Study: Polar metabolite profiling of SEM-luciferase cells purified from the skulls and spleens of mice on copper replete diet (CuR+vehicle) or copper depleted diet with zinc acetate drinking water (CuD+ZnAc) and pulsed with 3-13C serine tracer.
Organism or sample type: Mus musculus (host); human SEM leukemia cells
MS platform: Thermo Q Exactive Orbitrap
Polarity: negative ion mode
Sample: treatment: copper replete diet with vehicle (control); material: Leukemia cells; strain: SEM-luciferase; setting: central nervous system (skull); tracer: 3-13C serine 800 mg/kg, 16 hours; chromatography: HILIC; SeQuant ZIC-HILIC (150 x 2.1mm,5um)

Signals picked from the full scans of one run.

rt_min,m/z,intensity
13.00,139.004,2.6e5
13.00,246.034,2.2e5
13.00,227.021,2.0e5
13.00,297.245,1.3e5
13.02,269.132,1.5e5
13.02,153.992,1.3e5
13.02,243.015,1.2e5
13.02,185.046,1.1e5
13.02,166.044,1.1e5
13.02,291.027,1.0e5
13.02,182.046,1.0e5
13.02,244.060,9.8e4
13.02,103.040,9.7e4
13.04,101.025,3.6e6
13.04,142.999,1.5e6
13.04,301.021,1.6e5
13.04,210.987,1.4e5
13.04,455.073,1.3e5
13.04,124.008,1.1e5
13.04,96.985,1.1e5
13.06,124.988,5.6e5
13.06,219.015,2.7e5
13.06,591.086,1.1e5
13.08,226.030,1.9e6
13.08,198.001,1.6e5
13.08,265.057,1.0e5
13.08,293.140,9.9e4
13.10,265.021,2.7e5
13.10,475.050,2.3e5
13.10,140.983,1.3e5
13.12,453.068,2.6e6
13.12,215.998,2.8e5
13.12,291.009,1.0e5
13.14,146.018,1.6e5
13.14,293.998,1.5e5
13.18,134.048,2.8e6
13.18,367.053,6.1e5
13.18,299.881,1.5e5
13.18,390.036,1.4e5
13.18,407.029,1.1e5
13.18,287.042,1.0e5
13.20,391.034,5.0e5
13.20,292.979,1.7e5
13.20,312.009,1.7e5
13.20,394.993,1.1e5
13.20,162.894,1.0e5
13.22,142.015,1.1e5
13.24,238.978,1.2e5
13.26,88.988,1.3e6
13.26,177.041,2.8e5
13.26,125.900,2.3e5
13.26,365.038,2.2e5
13.26,370.957,1.7e5
13.26,238.021,1.0e5
13.28,123.999,2.4e6
13.28,115.004,1.8e6
13.28,130.999,1.4e5
13.28,143.035,1.4e5
13.28,122.968,1.3e5
13.28,373.024,1.3e5
13.28,243.045,9.7e4
13.28,233.945,9.6e4
13.30,297.884,5.7e5
13.30,160.026,1.1e5
13.31,295.886,6.9e5
13.31,228.994,1.2e5
13.31,307.032,1.0e5
13.31,139.015,9.7e4
13.33,319.032,3.6e5
13.33,125.901,2.5e5
13.33,127.898,1.6e5
13.33,311.881,1.3e5
13.33,243.052,1.0e5
13.35,254.016,4.6e5
13.35,226.997,3.8e5
13.35,231.948,2.6e5
13.35,225.041,1.0e5
13.39,197.997,2.3e5
13.39,162.961,1.4e5
13.41,236.006,1.4e5
13.43,125.900,2.4e5
13.43,175.018,2.0e5
13.43,175.019,1.4e5
13.45,390.983,1.9e5
13.45,186.041,1.0e5
13.45,158.935,9.8e4
13.47,112.988,5.6e5
13.47,373.043,2.8e5
13.47,208.986,1.2e5
13.49,101.025,2.8e6
13.49,419.048,4.7e5
13.49,546.977,1.7e5
13.49,219.052,1.1e5
13.49,201.114,1.0e5
13.51,337.043,1.5e6
13.51,257.031,4.4e5
13.51,323.147,1.5e5
13.51,433.064,1.4e5
13.51,124.004,1.0e5
13.51,155.035,1.0e5
13.53,205.036,1.9e5
13.53,239.020,1.2e5
13.55,101.025,3.2e6
13.55,502.015,2.7e5
13.55,533.080,2.1e5
13.55,178.999,1.5e5
13.55,171.988,1.3e5
13.55,398.019,1.2e5
13.55,118.023,1.2e5
13.55,241.218,1.0e5
13.57,364.028,4.9e5
13.57,217.036,2.9e5
13.57,479.070,2.7e5
13.57,386.010,2.0e5
13.57,423.041,1.8e5
13.57,461.994,1.6e5
13.57,258.063,1.5e5
13.57,215.020,1.4e5
13.57,504.081,1.4e5
13.57,293.998,1.2e5
13.57,231.052,1.2e5
13.57,716.039,1.2e5
13.57,461.059,1.1e5
13.59,342.046,2.9e6
13.59,110.025,2.8e6
13.59,418.031,7.7e5
13.59,284.042,7.3e5
13.59,424.038,6.6e5
13.59,112.988,5.3e5
13.59,435.080,4.6e5
13.59,685.102,3.6e5
13.59,715.946,1.5e5
13.59,516.949,1.3e5
13.59,198.041,1.2e5
13.59,329.994,1.1e5
13.59,761.089,1.1e5
13.59,783.072,1.0e5
13.59,217.072,1.0e5
13.59,449.059,9.7e4
13.61,216.052,3.9e6
13.61,172.062,1.1e6
13.61,663.118,1.0e6
13.61,196.062,5.6e5
13.61,641.136,5.3e5
13.61,440.011,3.6e5
13.61,328.049,2.0e5
13.61,80.017,1.5e5
13.61,380.031,1.2e5
13.61,411.965,1.1e5
13.61,150.523,9.8e4
13.63,128.528,6.4e5
13.63,227.020,5.3e5
13.63,331.032,4.0e5
13.63,197.010,3.4e5
13.63,137.533,3.0e5
13.63,209.010,2.0e5
13.63,382.966,1.8e5
13.63,707.082,1.8e5
13.63,261.062,1.2e5
13.63,287.042,1.1e5
13.63,231.015,9.9e4
13.63,226.000,9.9e4
13.65,275.042,1.1e6
13.65,358.020,3.4e5
13.65,245.031,3.2e5
13.65,154.051,2.1e5
13.65,213.065,1.9e5
13.65,215.057,1.2e5
13.65,214.072,1.1e5
13.65,341.197,1.0e5
13.67,112.988,5.8e5
13.67,168.984,1.1e5
13.67,166.999,9.8e4
13.68,203.020,1.6e5
13.70,101.025,3.2e6
13.70,117.020,1.5e6
13.70,291.073,1.4e5
13.70,163.077,1.3e5
13.70,235.047,1.1e5
13.70,291.036,9.9e4
13.72,96.970,2.4e6
13.72,123.999,2.1e6
13.72,127.004,2.1e6
13.72,80.965,1.6e6
13.72,175.062,1.9e5
13.72,273.062,1.6e5
13.72,167.035,1.1e5
13.76,239.141,1.1e5
13.76,191.057,1.1e5
13.78,185.091,1.4e5
13.80,145.099,3.0e6
13.80,265.058,1.3e5
13.82,153.113,3.0e5
13.82,125.900,2.7e5
13.84,112.988,5.7e5
13.84,175.033,1.7e5
13.84,128.040,1.0e5
13.86,101.025,2.9e6
13.86,313.187,1.4e5
13.88,226.997,4.0e5
13.88,109.030,9.9e4
13.90,175.032,1.3e5
13.92,197.979,2.1e5
13.94,273.026,3.5e5
13.94,259.010,2.9e5
13.94,197.997,1.9e5
13.94,175.017,1.7e5
13.94,319.014,1.2e5
13.96,112.988,5.4e5
13.96,210.973,2.8e5
13.96,317.016,1.3e5
13.96,271.010,1.3e5
13.96,238.021,1.1e5
13.96,293.140,9.6e4
13.98,285.026,3.0e5
13.98,125.900,2.6e5
13.98,563.951,1.2e5
14.02,531.978,1.4e5
14.03,333.048,4.2e5
14.03,301.021,1.2e5
14.03,396.997,9.9e4
14.05,101.025,2.5e6
14.05,125.007,1.0e5
14.07,349.043,1.7e5
14.09,125.901,2.2e5
14.11,203.057,1.9e5
14.11,562.973,1.2e5
14.11,120.046,1.0e5
14.13,112.988,4.6e5
14.17,126.056,2.0e5
14.19,442.934,5.1e5
14.19,396.971,1.7e5
14.21,129.020,4.2e6
14.21,117.020,1.4e6
14.21,541.069,1.0e5
14.23,96.970,2.2e6
14.23,315.037,1.2e5
14.23,444.929,1.1e5
14.25,101.025,2.7e6
14.25,197.996,1.7e5
14.29,235.079,2.0e5
14.29,431.048,1.8e5
14.31,131.083,1.6e6
14.31,138.094,2.8e5
14.31,178.060,2.3e5
14.31,293.054,1.2e5
14.33,116.929,1.2e6
14.33,195.087,5.8e5
14.33,252.486,2.4e5
14.33,156.078,1.9e5
14.33,369.200,1.8e5
14.33,193.062,9.6e4
14.37,183.113,1.8e6
14.37,505.979,5.1e5
14.39,125.900,2.3e5
14.39,197.997,1.7e5
14.39,205.095,1.5e5
14.40,174.102,1.2e5
14.42,112.988,5.3e5
14.44,197.978,2.0e5
14.46,123.999,1.9e6
14.46,301.052,1.2e5
14.48,116.929,1.6e6
14.48,254.982,8.2e5
14.48,236.006,1.9e5
14.50,80.965,1.5e6
14.50,274.951,1.9e5
14.50,196.977,1.7e5
14.50,228.994,1.5e5
14.50,546.977,1.3e5
14.52,277.057,2.6e5
14.52,125.900,1.9e5
14.52,208.935,1.3e5
14.54,259.047,2.8e5
14.56,101.025,2.7e6
14.56,112.938,2.7e5
14.56,117.929,2.0e5
14.56,272.985,1.3e5
14.56,290.946,1.0e5
14.58,519.051,2.3e5
14.60,197.984,3.2e5
14.60,197.997,1.6e5
14.60,309.917,1.2e5
14.60,139.999,1.1e5
14.62,325.912,4.6e5
14.62,258.922,1.8e5
14.64,229.977,1.5e6
14.64,185.987,5.8e5
14.64,254.016,5.5e5
14.64,136.892,1.8e5
14.64,311.881,1.7e5
14.66,313.879,1.6e5
14.66,150.002,9.6e4
14.68,187.121,2.5e5
14.70,426.956,1.8e5
14.70,215.986,1.0e5
14.76,125.901,2.5e5
14.76,357.468,1.1e5
14.78,197.979,1.8e5
14.81,129.020,4.0e6
14.81,134.866,1.1e5
14.83,112.988,4.8e5
14.87,373.043,2.5e5
14.89,116.929,1.6e6
14.89,134.895,5.0e5
14.89,132.868,1.8e5
14.91,192.912,1.4e5
14.93,197.978,2.1e5
14.95,356.027,9.8e4
14.97,135.030,4.2e6
14.97,127.004,1.4e6
15.03,254.982,2.1e6
15.05,273.884,1.2e5
15.11,129.020,3.7e6
15.11,116.929,1.4e6
15.11,125.900,2.0e5
15.13,101.025,2.4e6
15.15,112.988,4.1e5
15.21,398.961,1.3e5
15.23,216.982,1.1e5
15.27,414.953,1.4e5
15.28,378.990,6.6e5
15.28,105.976,1.2e5
15.28,211.967,1.0e5
15.30,135.030,4.2e6
15.30,129.020,3.5e6
15.30,101.025,2.5e6
15.30,426.956,9.7e5
15.30,212.974,4.4e5
15.30,432.943,3.6e5
15.30,292.983,1.8e5
15.32,134.048,1.9e6
15.32,366.972,7.4e5
15.32,322.981,6.8e5
15.32,204.977,1.7e5
15.32,102.742,1.5e5
15.34,168.984,4.8e5
15.34,183.971,2.4e5
15.34,167.994,1.6e5
15.34,319.970,1.4e5
15.34,411.006,1.2e5
15.34,275.980,1.2e5
15.36,112.988,4.8e5
15.36,167.976,4.1e5
15.36,454.925,1.8e5
15.36,508.929,1.1e5
15.36,139.040,1.0e5
15.38,125.900,1.6e5
15.38,410.741,1.1e5
15.38,411.188,1.0e5
15.40,510.887,5.2e5
15.42,822.932,1.1e5
15.48,135.030,3.9e6
15.50,445.952,1.2e5
15.52,125.900,1.8e5
15.54,153.992,1.2e5
15.56,229.000,1.5e5
15.56,125.901,1.5e5
15.62,135.030,4.2e6
15.62,129.020,3.6e6
15.62,106.996,3.2e6
15.62,101.025,2.5e6
15.62,127.004,1.3e6
15.62,444.949,4.6e5
15.62,382.967,3.0e5
15.62,245.954,2.6e5
15.62,247.988,1.0e5
15.64,141.002,1.4e6
15.64,184.992,4.4e5
15.64,227.998,1.3e5
15.64,196.904,1.1e5
15.66,225.005,2.9e5
15.66,231.993,1.5e5
15.66,125.900,1.4e5
15.66,335.009,1.2e5
15.70,271.988,1.2e6
15.70,175.033,1.1e5
15.74,112.988,4.2e5
15.74,444.967,2.5e5
15.74,175.018,1.1e5
15.75,116.929,1.2e6
15.75,408.005,1.4e5
15.77,129.020,3.6e6
15.79,365.010,1.2e5
15.81,362.994,2.4e5
15.81,273.884,1.3e5
15.83,129.020,3.7e6
15.83,101.025,2.3e6
15.83,123.999,1.6e6
15.83,127.004,1.2e6
15.85,80.965,1.5e6
15.85,395.950,1.2e5
15.89,194.906,2.3e6
15.89,195.906,4.0e5
15.89,125.901,1.8e5
15.89,570.999,1.3e5
15.91,389.978,1.5e5
15.95,272.884,5.5e5
15.95,175.018,1.2e5
15.97,779.964,1.7e5
